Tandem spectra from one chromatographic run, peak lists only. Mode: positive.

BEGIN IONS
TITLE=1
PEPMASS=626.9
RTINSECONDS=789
264.9 100
608.2 56
591.2 53
221.0 44
529.1 39
441.0 32
597.7 30
604.4 29
582.3 27
199.0 26
177.1 25
513.3 25
223.2 25
287.1 22
END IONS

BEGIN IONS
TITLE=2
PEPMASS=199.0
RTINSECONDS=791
199.1 100
96.9 69
157.9 67
82.9 65
80.9 41
107.0 40
121.0 36
94.9 33
93.0 33
68.9 31
110.9 26
114.0 21
99.9 20
78.9 19
END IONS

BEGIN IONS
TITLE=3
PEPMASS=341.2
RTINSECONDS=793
313.2 100
161.0 79
295.1 67
323.1 64
221.1 57
203.1 52
285.1 34
257.1 33
157.1 28
267.1 25
197.2 23
104.9 21
179.0 20
133.0 20
END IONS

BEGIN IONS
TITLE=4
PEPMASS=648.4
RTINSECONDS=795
626.0 100
604.1 29
611.6 26
612.3 23
243.2 21
517.1 20
307.7 19
305.3 17
630.6 16
539.4 16
635.3 16
221.0 15
626.9 14
265.0 13
END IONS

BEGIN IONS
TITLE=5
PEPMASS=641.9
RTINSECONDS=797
514.4 100
580.6 93
606.1 77
611.4 76
273.8 72
258.4 70
624.4 69
623.6 56
478.8 51
449.0 45
243.0 43
449.6 39
414.4 27
385.2 25
END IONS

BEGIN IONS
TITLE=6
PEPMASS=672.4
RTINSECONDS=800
655.2 100
221.0 96
302.5 76
641.8 72
265.1 71
654.1 58
613.5 50
253.4 47
546.7 47
620.0 43
279.2 43
583.5 42
236.2 41
280.4 40
END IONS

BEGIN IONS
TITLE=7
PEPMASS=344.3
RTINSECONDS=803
326.2 100
294.1 56
312.1 35
308.3 17
239.2 16
276.1 11
277.2 6
298.8 4
266.8 4
259.4 4
264.2 4
281.0 4
291.1 3
278.1 3
END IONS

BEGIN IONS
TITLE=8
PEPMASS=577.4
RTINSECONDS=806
568.8 100
242.9 70
524.8 59
229.6 53
477.2 38
560.3 31
538.1 30
177.2 26
559.2 24
228.9 22
499.3 21
273.7 20
539.0 17
531.7 14
END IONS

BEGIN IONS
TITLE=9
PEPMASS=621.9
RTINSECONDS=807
612.8 100
590.9 44
603.6 31
229.7 27
604.9 22
395.1 17
604.2 17
568.6 15
273.7 15
463.3 13
504.3 12
449.7 12
533.9 12
515.5 11
END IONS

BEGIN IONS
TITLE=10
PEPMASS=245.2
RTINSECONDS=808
200.2 100
227.1 50
245.1 34
203.2 13
217.0 7
224.2 7
236.1 6
187.0 5
212.5 5
111.1 4
199.2 3
185.0 3
170.0 3
119.1 3
END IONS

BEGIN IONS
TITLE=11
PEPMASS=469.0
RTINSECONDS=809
457.5 100
349.2 15
422.9 14
325.2 13
305.7 12
433.9 12
295.8 12
251.7 12
334.9 12
199.1 11
262.8 10
447.9 10
271.3 10
444.1 10
END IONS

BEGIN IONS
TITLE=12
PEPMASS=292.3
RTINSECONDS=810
224.2 100
222.2 43
99.9 16
138.2 9
168.1 8
275.1 6
154.2 5
156.1 4
210.0 4
211.8 3
272.0 3
206.1 3
274.3 3
250.7 3
END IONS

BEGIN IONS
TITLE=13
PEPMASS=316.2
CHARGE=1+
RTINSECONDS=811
298.8 100
239.2 82
242.2 31
274.9 23
297.9 22
195.1 19
271.0 12
304.3 11
316.1 11
301.0 10
253.2 9
255.5 8
241.2 7
279.1 6
END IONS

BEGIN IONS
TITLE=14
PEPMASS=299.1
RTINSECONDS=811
239.0 100
281.0 20
253.2 13
263.3 12
232.2 4
252.3 4
207.2 4
299.3 3
151.0 3
164.9 3
191.1 3
225.2 3
271.3 2
239.9 2
END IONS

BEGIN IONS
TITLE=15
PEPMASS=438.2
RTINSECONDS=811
420.3 100
212.1 82
391.9 20
421.4 18
393.1 18
403.2 11
361.4 8
284.1 8
402.2 5
273.3 4
426.0 4
437.9 4
367.8 3
429.2 3
END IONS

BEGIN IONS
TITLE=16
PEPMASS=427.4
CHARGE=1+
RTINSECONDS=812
269.0 100
287.1 41
129.1 33
410.1 11
301.0 7
251.0 6
409.4 6
364.1 5
288.5 5
381.1 5
368.8 5
408.8 5
269.7 5
325.0 4
END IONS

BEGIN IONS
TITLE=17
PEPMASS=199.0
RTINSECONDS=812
199.1 100
158.0 62
82.9 61
96.9 43
68.9 32
95.0 29
106.9 29
110.9 26
121.0 24
93.0 23
80.9 20
181.0 18
100.0 15
128.1 15
END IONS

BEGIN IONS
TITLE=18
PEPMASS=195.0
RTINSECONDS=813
153.9 100
135.0 18
177.0 14
133.0 7
153.0 7
149.1 6
89.0 6
194.9 6
137.9 4
57.9 3
174.1 2
166.1 2
167.0 2
133.8 2
END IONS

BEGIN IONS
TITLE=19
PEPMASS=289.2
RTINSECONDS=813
271.1 100
229.1 73
233.1 60
211.0 19
187.0 13
247.2 11
213.2 10
173.0 10
169.1 9
159.1 9
247.8 8
171.2 8
253.2 6
243.1 6
END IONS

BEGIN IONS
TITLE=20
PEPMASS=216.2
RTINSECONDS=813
197.9 100
174.8 61
216.0 30
171.1 24
199.1 23
195.5 18
157.0 10
124.1 6
189.4 6
172.2 5
207.0 5
194.9 5
170.0 4
131.1 4
END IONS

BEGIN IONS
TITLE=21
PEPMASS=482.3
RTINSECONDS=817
472.7 100
464.2 54
295.7 54
265.1 47
329.3 40
286.9 36
297.0 32
149.0 32
198.9 31
447.3 25
378.7 22
469.7 22
285.6 22
446.7 22
END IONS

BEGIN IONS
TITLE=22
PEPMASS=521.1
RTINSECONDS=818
317.3 100
463.1 65
233.2 38
205.0 28
463.9 24
213.5 22
363.1 19
297.1 15
481.3 15
471.1 15
504.3 13
467.4 13
441.5 12
486.1 12
END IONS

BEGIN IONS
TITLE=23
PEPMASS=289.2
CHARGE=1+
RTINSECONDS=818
272.1 100
230.2 68
234.1 60
233.1 35
271.1 27
229.2 21
212.1 18
248.1 12
174.2 10
188.1 9
248.9 8
247.2 7
254.1 6
162.3 6
END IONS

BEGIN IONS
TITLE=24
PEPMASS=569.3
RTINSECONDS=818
560.6 100
559.9 72
552.2 41
502.8 39
546.7 38
551.0 35
569.7 32
516.1 30
372.2 30
363.4 30
512.2 28
439.1 25
411.3 23
337.4 21
END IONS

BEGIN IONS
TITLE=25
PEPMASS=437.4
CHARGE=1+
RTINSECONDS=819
392.0 100
419.1 28
425.3 21
391.1 19
420.2 12
355.1 9
375.7 6
381.0 6
402.0 6
359.0 6
354.4 5
253.0 5
218.9 5
220.4 5
END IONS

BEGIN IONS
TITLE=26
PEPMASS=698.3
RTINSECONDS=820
662.3 100
680.0 83
680.6 34
554.5 32
580.5 27
462.5 27
624.5 21
605.9 20
644.3 20
650.2 18
488.2 17
456.0 13
624.0 13
538.0 12
END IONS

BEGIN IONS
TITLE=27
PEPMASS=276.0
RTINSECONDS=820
234.9 100
276.4 17
258.2 16
259.2 14
117.1 11
239.3 7
267.5 6
213.1 6
169.1 6
213.6 5
168.1 4
215.3 4
175.3 4
200.1 4
END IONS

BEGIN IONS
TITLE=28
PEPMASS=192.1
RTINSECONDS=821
164.1 100
192.1 20
119.9 12
119.0 10
146.0 10
150.8 10
148.0 8
149.8 6
171.1 5
118.0 4
174.0 2
179.6 1
130.9 1
180.3 1
END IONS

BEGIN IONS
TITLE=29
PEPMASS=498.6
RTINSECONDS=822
487.1 100
295.5 28
314.6 27
310.4 26
243.1 26
481.2 22
480.0 22
477.2 21
463.5 21
499.0 21
397.3 20
358.5 19
452.5 18
273.6 18
END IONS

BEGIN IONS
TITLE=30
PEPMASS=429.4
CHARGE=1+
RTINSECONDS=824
140.0 100
290.3 86
291.2 57
141.1 18
421.0 5
412.9 5
349.4 4
384.9 4
411.5 3
395.0 3
386.5 2
199.2 2
412.2 2
352.9 2
END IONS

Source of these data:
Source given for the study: sea water
Mass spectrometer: TSQ Vantage (Thermo Scientific)
Run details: method: reverse phase LC, TSQ Vantage SRM, ESI; material: surface seawater; setting: coastal bay, surface water
Dataset: MetaboLights MTBLS293 - GNPS Metabolites from surface seawater collected in Narragansett Bay
MassIVE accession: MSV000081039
